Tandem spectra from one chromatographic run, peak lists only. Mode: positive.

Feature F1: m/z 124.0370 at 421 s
{"peaks": [[124.036,100],[107.084,37]]}

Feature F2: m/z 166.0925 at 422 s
{"peaks": [[124.088,100],[125.089,85],[111.068,51],[148.084,41],[81.041,27]]}

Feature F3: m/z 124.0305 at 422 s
{"peaks": [[84.046,100]]}

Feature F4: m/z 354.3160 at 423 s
{"peaks": [[331.303,100],[354.320,57],[349.320,23],[131.089,18],[314.291,12],[332.329,12],[313.281,11],[167.105,10],[177.162,9],[103.059,8],[95.017,8],[329.287,8],[291.278,6],[286.274,6],[149.109,5],[99.058,5],[288.948,5],[235.124,5],[164.110,4],[239.161,3]]}

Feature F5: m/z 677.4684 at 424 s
{"peaks": [[677.477,100],[184.078,33],[675.431,26],[383.248,25],[453.339,25],[117.092,24],[477.362,22],[203.170,22],[207.104,21],[439.214,21],[133.105,20],[472.339,19],[635.416,19],[261.143,19],[515.286,19],[277.211,18],[674.381,18],[283.258,18],[151.077,18],[141.129,17],[211.095,17],[325.216,17]]}

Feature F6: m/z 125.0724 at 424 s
{"peaks": [[124.086,100],[125.075,33],[125.037,22],[124.023,11],[124.039,5]]}

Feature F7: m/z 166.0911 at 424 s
{"peaks": [[166.095,100],[124.085,37]]}

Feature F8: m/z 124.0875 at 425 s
{"peaks": [[124.086,100],[124.037,30],[123.091,20],[123.107,6]]}

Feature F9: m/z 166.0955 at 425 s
{"peaks": [[124.089,100],[162.004,25],[121.077,8]]}

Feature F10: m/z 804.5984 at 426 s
{"peaks": [[804.605,100],[177.111,25],[242.263,21],[241.257,20],[184.071,16],[221.145,15],[239.146,15],[212.034,14],[353.206,14],[249.118,14],[311.286,13],[169.051,13],[109.104,13],[551.363,12],[539.305,12],[185.076,12],[327.201,12],[163.142,12],[287.174,12],[469.374,12],[392.317,11],[457.323,11]]}

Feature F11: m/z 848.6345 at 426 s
{"peaks": [[848.636,100],[808.012,78],[221.115,58],[381.260,44],[164.118,43],[209.122,43],[487.358,43],[202.047,41],[494.282,39],[184.071,38],[406.149,38],[223.133,37],[285.291,37],[438.314,35],[311.251,34],[198.234,33],[238.195,33],[535.234,33],[718.464,33],[775.493,33],[347.302,32],[133.087,31]]}

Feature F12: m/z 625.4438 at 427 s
{"peaks": [[622.027,100],[623.029,99],[437.340,49],[393.964,17],[540.000,15],[245.933,14],[541.005,12],[248.919,12],[227.149,11],[243.938,11],[419.336,10],[625.448,10],[203.101,9],[291.241,9],[413.970,9],[325.159,8],[297.181,8],[351.972,8],[227.983,8],[200.116,8],[307.198,8],[455.979,8]]}

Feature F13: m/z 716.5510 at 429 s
{"peaks": [[716.550,100],[177.109,15],[117.090,11],[414.261,10],[89.058,9],[113.133,9],[97.103,8],[699.530,8],[221.081,7],[228.175,7],[197.221,7],[437.363,7],[285.280,7],[483.373,6],[265.165,6],[453.334,6],[184.073,6],[262.235,6],[567.479,6],[713.313,6],[239.235,5],[348.183,5]]}

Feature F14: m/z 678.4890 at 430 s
{"peaks": [[678.484,100],[175.137,9],[107.082,6],[307.261,6],[438.229,5],[353.253,5],[133.083,5],[162.071,4],[460.349,4],[349.182,4],[416.266,4],[333.205,4],[255.166,4],[537.340,4],[117.092,4],[263.090,4],[425.349,4],[591.305,4],[583.354,4],[237.162,4],[481.290,4],[493.335,4]]}

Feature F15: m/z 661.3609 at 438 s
{"peaks": [[661.363,100],[183.101,9],[309.129,8],[223.100,7],[542.421,7],[143.092,7],[442.347,7],[215.181,7],[641.431,6],[227.144,6],[503.329,6],[149.094,6],[253.042,6],[184.072,6],[541.426,5],[581.415,5],[233.170,5],[498.377,5],[643.416,5],[179.062,5],[265.107,5],[191.102,5]]}

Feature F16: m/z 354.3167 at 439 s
{"peaks": [[354.319,100],[331.304,73],[111.114,12],[332.312,11],[314.294,9],[131.090,9],[313.299,9],[286.270,8],[349.309,7],[159.115,7],[333.314,7],[101.037,6],[309.264,5],[334.301,5],[107.052,5],[99.062,5],[167.106,5],[251.262,5],[235.091,5],[253.279,4],[311.266,4],[337.262,4]]}

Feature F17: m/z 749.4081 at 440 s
{"peaks": [[749.408,100],[629.461,29],[243.145,13],[161.126,12],[169.018,12],[184.072,11],[177.110,11],[442.286,11],[690.468,10],[291.085,10],[471.119,10],[367.169,10],[633.392,9],[649.492,9],[601.486,8],[747.449,8],[173.097,8],[221.151,8],[312.176,8],[420.241,8],[461.002,8],[537.196,8]]}

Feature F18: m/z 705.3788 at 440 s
{"peaks": [[705.381,100],[184.073,66],[585.428,20],[363.259,12],[93.071,11],[189.114,11],[223.086,9],[186.102,8],[163.111,8],[187.152,7],[592.420,7],[625.491,7],[157.128,6],[185.072,6],[299.289,6],[175.135,6],[255.136,6],[429.291,6],[433.280,6],[437.208,6],[497.353,6],[135.114,6]]}

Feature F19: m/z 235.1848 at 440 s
{"peaks": [[86.094,100],[87.073,35],[87.038,25]]}

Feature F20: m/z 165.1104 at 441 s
{"peaks": [[124.085,100],[165.109,74],[148.088,36],[139.199,9],[127.438,7]]}

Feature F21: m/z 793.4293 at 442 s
{"peaks": [[793.438,100],[177.108,46],[775.521,29],[173.095,22],[165.090,18],[243.129,18],[775.048,18],[130.065,17],[674.493,16],[238.094,16],[139.104,15],[315.164,15],[181.134,15],[357.218,15],[776.484,14],[204.134,14],[737.494,14],[221.136,13],[505.393,13],[189.103,13],[310.183,13],[361.222,13]]}

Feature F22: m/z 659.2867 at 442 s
{"peaks": [[659.294,100],[639.319,14],[657.475,13],[113.066,12],[593.322,11],[117.091,11],[273.228,10],[331.032,10],[245.225,9],[641.424,9],[343.226,9],[472.353,9],[377.219,8],[415.267,8],[581.245,8],[231.173,8],[321.237,8],[393.082,8],[328.196,8],[361.245,7],[423.318,7],[315.203,7]]}

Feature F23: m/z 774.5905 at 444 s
{"peaks": [[774.584,100],[133.086,28],[757.559,25],[154.135,24],[203.144,21],[107.082,17],[345.291,17],[237.105,16],[430.312,16],[127.149,16],[291.984,16],[175.137,15],[117.088,15],[165.111,14],[621.432,14],[89.055,14],[161.132,14],[445.268,14],[738.965,14],[736.447,13],[233.179,12],[176.963,12]]}

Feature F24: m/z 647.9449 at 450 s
{"peaks": [[647.947,100],[177.109,82],[133.082,59],[377.209,27],[421.241,26],[313.311,23],[442.314,21],[645.965,20],[645.441,19],[175.104,18],[134.087,18],[276.148,18],[333.192,17],[283.173,17],[481.275,17],[221.127,16],[265.164,16],[399.258,15],[645.506,14],[415.257,14],[166.091,13],[375.191,12]]}

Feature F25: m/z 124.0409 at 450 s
{"peaks": [[124.088,100],[124.037,18],[123.091,5],[123.965,5]]}

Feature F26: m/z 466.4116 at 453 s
{"peaks": [[449.379,100],[239.149,32],[450.384,25],[466.409,24],[121.102,13],[133.086,12],[299.286,11],[211.239,10],[414.307,7],[191.105,7],[446.370,7],[216.182,7],[383.200,7],[273.021,7],[126.139,6],[343.321,6],[169.116,6],[307.231,5],[440.851,5],[319.224,5],[361.333,5],[407.212,5]]}

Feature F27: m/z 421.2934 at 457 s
{"peaks": [[421.296,100],[405.363,52],[195.130,28],[419.317,16],[406.363,14],[419.292,12],[107.073,11],[299.298,11],[92.077,11],[125.138,10],[361.331,9],[215.181,8],[407.358,8],[404.105,5]]}

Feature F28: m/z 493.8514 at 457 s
{"peaks": [[177.112,100],[133.086,72],[89.062,59],[313.307,52],[373.217,50],[225.254,33],[485.341,28],[85.102,27],[210.117,27],[83.084,21],[485.843,21],[437.230,20],[178.113,19],[455.341,19],[471.330,18],[457.302,18],[377.212,17],[491.859,16],[188.109,16],[493.855,16],[269.290,15],[91.072,15]]}

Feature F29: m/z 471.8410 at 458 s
{"peaks": [[133.085,100],[89.061,26],[210.117,24],[283.173,23],[177.111,22],[422.242,21],[155.099,21],[463.838,20],[463.327,20],[314.324,18],[269.289,17],[444.453,16],[313.311,16],[377.220,15],[411.327,14],[157.090,13],[127.078,13],[470.310,13],[188.098,12],[439.371,12],[188.121,11],[95.048,11]]}

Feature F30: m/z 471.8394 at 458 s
{"peaks": [[133.088,100],[177.114,97],[351.195,69],[89.060,66],[421.242,49],[243.125,45],[463.819,44],[85.103,35],[221.137,35],[362.222,35],[111.111,34],[126.134,33],[107.072,32],[423.208,31],[195.127,29],[243.173,29],[300.233,29],[190.974,28],[127.145,26],[313.269,26],[181.162,25],[339.273,25]]}

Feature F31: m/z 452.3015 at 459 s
{"peaks": [[187.146,100],[452.302,45],[133.088,36],[450.315,35],[128.152,34],[134.086,30],[102.066,28],[141.161,28],[188.154,28],[95.085,27],[353.232,26],[99.117,25],[168.036,25],[435.338,25],[113.134,25],[98.981,24],[203.171,24],[329.189,24],[429.269,24],[215.149,22],[309.290,22],[239.183,21]]}

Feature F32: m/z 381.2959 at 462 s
{"peaks": [[381.294,100],[137.053,12],[379.196,10],[379.305,10],[363.337,10],[171.136,9],[121.100,8],[240.233,7],[321.213,6],[305.008,5],[280.173,4]]}

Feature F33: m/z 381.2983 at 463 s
{"peaks": [[381.302,100],[95.063,24],[359.336,21],[107.088,20],[221.189,20],[337.188,18],[241.170,18],[155.176,17],[379.202,13],[379.327,12],[363.337,12],[237.141,11]]}

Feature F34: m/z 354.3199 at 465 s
{"peaks": [[354.318,100],[331.299,76],[332.304,27],[313.287,19],[117.073,16],[135.084,11],[99.062,11],[95.014,10],[113.079,7],[245.231,6],[230.136,6],[349.324,6],[77.007,6],[303.281,5],[314.288,5],[352.305,5],[147.082,5],[133.095,4],[159.115,4],[161.097,4],[131.089,4],[330.288,4]]}

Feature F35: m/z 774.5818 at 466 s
{"peaks": [[270.243,100],[628.509,79],[271.244,18],[288.255,17],[629.518,15],[252.230,9],[458.380,8],[197.128,7],[189.161,7],[101.097,7],[349.298,6],[440.374,6],[315.090,6],[630.517,6],[173.122,5],[178.088,5],[754.540,5],[379.170,5],[502.769,5],[297.936,5],[509.385,5],[441.396,5]]}

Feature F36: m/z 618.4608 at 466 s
{"peaks": [[618.461,100],[540.009,17],[477.995,13],[413.982,11],[311.962,9],[104.046,8],[475.999,8],[155.184,6],[271.237,6],[614.453,6],[433.339,6],[245.179,6],[273.963,6],[267.942,6],[317.170,6],[227.922,5],[427.378,5],[364.007,5],[289.945,5],[615.466,4],[165.114,4],[206.114,4]]}

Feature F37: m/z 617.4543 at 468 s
{"peaks": [[177.112,100],[615.427,74],[103.048,70],[287.145,62],[287.950,58],[319.195,58],[263.089,54],[437.362,51],[455.355,49],[173.095,45],[221.135,45],[393.354,44],[244.925,42],[204.147,40],[441.393,39],[333.943,38],[89.058,37],[230.085,36],[456.341,36],[166.095,36],[387.151,35],[307.244,33]]}

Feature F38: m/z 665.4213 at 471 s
{"peaks": [[665.426,100],[643.600,31],[258.164,14],[663.404,12],[644.588,11],[663.425,11],[171.018,11],[385.227,11],[663.477,11],[335.178,11],[409.167,10],[405.336,10],[324.156,10],[187.113,10],[381.305,10],[233.179,9],[359.188,9],[211.096,8],[101.063,8],[415.295,8],[435.320,8],[505.373,8]]}

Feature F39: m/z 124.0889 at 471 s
{"peaks": [[124.086,100],[124.035,14],[124.144,3],[123.577,2],[124.383,2],[123.645,1]]}

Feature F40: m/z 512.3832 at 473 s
{"peaks": [[451.363,100],[189.166,99],[203.181,93],[187.148,88],[263.208,51],[453.381,42],[123.114,36],[95.085,34],[351.328,34],[247.171,34],[163.147,33],[175.151,31],[304.233,31],[207.141,30],[219.142,28],[177.170,28],[205.194,28],[296.244,28],[245.226,27],[108.087,27],[221.190,27],[153.080,26]]}

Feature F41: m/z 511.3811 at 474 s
{"peaks": [[451.354,100],[511.383,83],[189.161,70],[203.175,58],[391.339,58],[263.207,42],[452.364,39],[235.170,38],[393.332,31],[281.224,31],[247.164,27],[95.084,26],[191.183,24],[159.084,24],[251.199,24],[215.182,23],[453.374,23],[147.121,22],[255.211,22],[366.250,21],[175.151,20],[165.165,20]]}

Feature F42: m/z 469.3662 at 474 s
{"peaks": [[189.160,100],[248.175,99],[203.174,82],[201.171,62],[183.045,61],[451.355,60],[257.220,49],[327.188,44],[107.090,40],[185.089,40],[270.229,40],[317.276,40],[391.334,38],[208.177,37],[241.203,36],[187.144,34],[239.125,34],[259.168,34],[261.178,33],[191.138,32],[199.144,32],[409.348,31]]}

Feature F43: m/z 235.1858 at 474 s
{"peaks": [[173.090,100],[86.095,79],[217.031,72],[163.036,63],[168.036,48],[218.143,38],[219.103,12]]}

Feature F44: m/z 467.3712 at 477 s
{"peaks": [[467.372,100],[95.049,26],[322.321,22],[121.101,20],[168.036,18],[175.147,18],[127.092,18],[167.112,18],[297.257,18],[428.346,17],[85.069,17],[191.099,17],[210.132,16],[282.104,15],[407.321,14],[283.216,14],[179.064,13],[449.412,12],[448.380,11],[349.182,11],[293.806,10],[321.205,10]]}

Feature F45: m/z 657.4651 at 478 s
{"peaks": [[401.209,100],[639.440,93],[383.205,71],[227.130,54],[469.352,48],[171.098,36],[313.276,34],[639.504,34],[640.449,33],[483.373,31],[118.088,30],[189.111,29],[181.119,27],[213.080,26],[655.331,26],[655.465,26],[641.471,25],[97.103,25],[654.530,25],[638.427,22],[255.195,22],[399.225,22]]}

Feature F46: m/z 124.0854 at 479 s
{"peaks": [[124.087,100],[124.039,10],[123.090,1],[124.177,1],[124.390,1]]}

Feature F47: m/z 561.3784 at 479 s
{"peaks": [[561.376,100],[235.132,18],[373.240,14],[249.116,13],[244.181,13],[323.272,12],[527.411,11],[417.309,11],[295.299,10],[263.174,10],[349.271,9],[213.121,8],[275.118,8],[135.079,7],[559.518,7],[481.372,5],[513.311,3]]}

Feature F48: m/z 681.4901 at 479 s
{"peaks": [[133.084,100],[679.445,68],[177.108,55],[377.214,53],[117.093,53],[333.191,44],[97.103,37],[175.094,36],[421.234,35],[221.138,26],[134.087,25],[144.078,24],[341.346,24],[89.063,23],[393.210,21],[567.302,20],[386.233,20],[672.975,19],[657.358,18],[441.319,17],[543.368,17],[611.330,17]]}

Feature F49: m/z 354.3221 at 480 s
{"peaks": [[331.304,100],[354.318,94],[332.305,30],[349.313,14],[131.087,13],[313.296,11],[314.291,6],[99.062,6],[295.274,6],[77.006,6],[301.258,6],[139.150,5],[95.015,5],[333.299,5],[284.254,5],[127.092,4],[147.084,4],[285.263,4],[276.879,4],[307.259,4],[163.108,4],[249.265,4]]}

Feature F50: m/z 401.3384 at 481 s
{"peaks": [[399.249,100],[177.128,72],[153.090,55],[237.121,53],[253.192,52],[385.339,52],[161.096,51],[161.135,50],[316.265,46],[258.230,45],[227.182,44],[245.188,43],[277.145,43],[159.113,39],[296.285,37],[323.266,36],[254.189,29],[198.134,27],[365.319,27],[399.322,27],[194.194,19]]}

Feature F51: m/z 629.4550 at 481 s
{"peaks": [[355.216,100],[355.069,98],[371.099,71],[611.452,62],[373.215,58],[223.063,57],[133.085,52],[372.104,43],[373.095,41],[297.088,40],[177.112,39],[299.059,36],[227.125,35],[445.119,35],[333.202,33],[469.359,33],[89.059,32],[341.017,31],[341.338,29],[285.019,28],[441.354,27],[356.074,26]]}

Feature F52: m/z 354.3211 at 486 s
{"peaks": [[331.304,100],[354.318,100],[332.302,43],[313.298,27],[333.301,14],[349.319,13],[131.087,8],[350.322,8],[275.242,7],[95.018,7],[149.096,7],[99.065,6],[185.996,6],[198.140,6],[101.043,5],[314.297,5],[185.150,5],[241.196,5],[147.081,4],[223.243,4],[295.295,4],[285.257,4]]}

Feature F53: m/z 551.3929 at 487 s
{"peaks": [[551.394,100],[549.383,25],[133.085,22],[177.111,16],[89.061,13],[543.879,12],[267.122,11],[525.297,11],[541.410,11],[341.350,11],[205.096,10],[395.232,8],[134.087,8],[173.154,8],[217.162,8],[349.198,7],[183.220,7],[166.089,7],[358.273,7],[421.257,7],[519.354,7],[138.073,6]]}

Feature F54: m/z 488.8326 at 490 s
{"peaks": [[488.834,100],[89.062,78],[133.087,35],[177.112,31],[431.388,31],[481.259,30],[195.121,27],[420.224,27],[189.095,26],[221.147,25],[441.322,25],[157.005,24],[478.352,23],[259.158,23],[166.092,23],[487.199,22],[115.074,22],[274.838,21],[343.225,20],[147.080,19],[427.317,19],[297.317,19]]}

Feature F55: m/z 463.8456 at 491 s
{"peaks": [[89.061,100],[385.371,97],[181.117,72],[168.111,66],[86.105,60],[133.090,60],[381.201,55],[112.119,53],[456.810,53],[455.335,47],[190.084,42],[461.354,42],[97.099,40],[111.115,40],[321.307,39],[141.158,34],[219.126,34],[319.257,31],[377.224,28],[375.199,25],[342.339,25],[98.979,23]]}

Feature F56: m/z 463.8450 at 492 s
{"peaks": [[455.320,100],[461.386,96],[166.090,71],[244.181,65],[373.206,57],[175.098,53],[294.320,53],[165.111,49],[429.297,48],[421.240,47],[363.287,46],[97.066,44],[193.086,38],[425.416,34],[341.334,33],[333.185,30],[448.366,29],[301.283,27],[429.335,24]]}

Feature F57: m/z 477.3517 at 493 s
{"peaks": [[477.357,100],[475.401,10],[475.269,7],[459.317,6],[259.201,6],[391.288,6],[458.268,6],[362.194,5],[279.167,5],[461.384,4],[456.375,2],[326.758,2],[215.113,2]]}

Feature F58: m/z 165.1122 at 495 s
{"peaks": [[165.109,100],[124.088,74],[125.087,21],[77.041,15]]}

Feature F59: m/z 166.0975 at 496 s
{"peaks": [[166.095,100],[124.087,25],[142.969,5],[125.068,4],[80.946,4]]}

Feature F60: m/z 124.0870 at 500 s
{"peaks": [[124.087,100],[107.057,2]]}

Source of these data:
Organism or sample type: Homo sapiens
Mass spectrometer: maXis
Preparation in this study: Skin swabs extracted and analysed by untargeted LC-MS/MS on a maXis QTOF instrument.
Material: skin swab
Clinical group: psoriasis
Dataset: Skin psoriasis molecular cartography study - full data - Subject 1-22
